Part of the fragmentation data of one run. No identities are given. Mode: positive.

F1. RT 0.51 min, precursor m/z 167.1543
+++ (above 50% of base peak): [84.960,167.154]
++ (15-50%): [102.971,120.981]
+ (below 15%): [143.997,125.071,125.986]

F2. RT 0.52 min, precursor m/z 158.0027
+++ (above 50% of base peak): [125.003,106.992,97.008]
++ (15-50%): [78.998]
+ (below 15%): [130.017,102.022,158.003]

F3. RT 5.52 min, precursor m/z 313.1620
+++ (above 50% of base peak): [313.163]
++ (15-50%): [267.179,120.081]
+ (below 15%): [277.145,107.086,237.091,231.138,278.147,95.086,119.086,109.065,123.080,81.071,175.112,135.080,295.158,147.080,93.070]

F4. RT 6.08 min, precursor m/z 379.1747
+++ (above 50% of base peak): [379.173]
++ (15-50%): [361.165,361.037,343.154,315.159,107.086,297.149,135.081,109.066,333.171,269.154,109.102,171.117,119.086,93.070]
+ (below 15%): [123.081,159.117,81.071]

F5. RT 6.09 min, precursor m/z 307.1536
+++ (above 50% of base peak): [307.152]
++ (15-50%): [289.144,289.180]
+ (below 15%): [243.138,271.133,119.086,201.128,109.065,271.169,145.101,261.149,159.117,229.122,215.142,107.086,187.111,173.096,123.081]

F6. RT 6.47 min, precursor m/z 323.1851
+++ (above 50% of base peak): [323.184,305.174]
++ (15-50%): [287.164,151.075,250.157,119.086,109.101,259.171,305.138,145.101,109.065,231.138,107.086,259.132,133.101,111.044,95.050,123.080]

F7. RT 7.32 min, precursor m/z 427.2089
+++ (above 50% of base peak): [427.204]
++ (15-50%): [107.086,119.086,109.102,81.070,95.086]
+ (below 15%): [145.101,105.070,121.101,91.055,95.050,159.117,147.117,93.070,133.101,149.096,109.065,131.086]

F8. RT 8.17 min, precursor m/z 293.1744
+++ (above 50% of base peak): [293.173,163.075]
++ (15-50%): [137.096,193.105,179.106,95.086,107.086,119.086,109.101,275.165,159.117,133.101,121.102,135.081,275.104,123.081,257.096,235.133]

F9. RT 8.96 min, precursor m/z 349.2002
+++ (above 50% of base peak): [349.199]
++ (15-50%): [117.070,145.101,83.050,91.055]
+ (below 15%): [93.070,331.190,135.080,145.065,159.117,109.065,119.086,187.113,229.122,95.086,111.044,107.050,107.086]

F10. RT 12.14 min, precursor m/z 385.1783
+++ (above 50% of base peak): [385.179]
+ (below 15%): [273.120,160.995,102.013,155.867]

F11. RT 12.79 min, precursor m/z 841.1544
+++ (above 50% of base peak): [841.154]
++ (15-50%): [91.058,167.056]
+ (below 15%): [300.062,357.069,361.028,299.063,240.097,359.031,241.093,302.060,750.198,93.055,573.469,287.009,301.059,420.992,131.954]

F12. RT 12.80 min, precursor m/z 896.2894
+++ (above 50% of base peak): [299.062]
++ (15-50%): [91.058,355.070,167.055,281.051]
+ (below 15%): [359.027,149.045,418.995,344.977,285.010,283.031,225.043,239.094,415.038,429.089,268.979,223.064,221.085]

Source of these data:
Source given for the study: environmental samples
MS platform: Q Exactive
Preparation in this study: Seawater (400 mL) solid phase extraction on PPL cartridges, eluted with 100% methanol; reverse phase C18 LC-MS/MS on Q Exactive.
Material: seawater dissolved organic matter
Setting: nearshore
Depth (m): 15
Extract: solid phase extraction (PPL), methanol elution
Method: C18 reverse phase, Q Exactive
Dataset: DOM samples from Aruba 2019
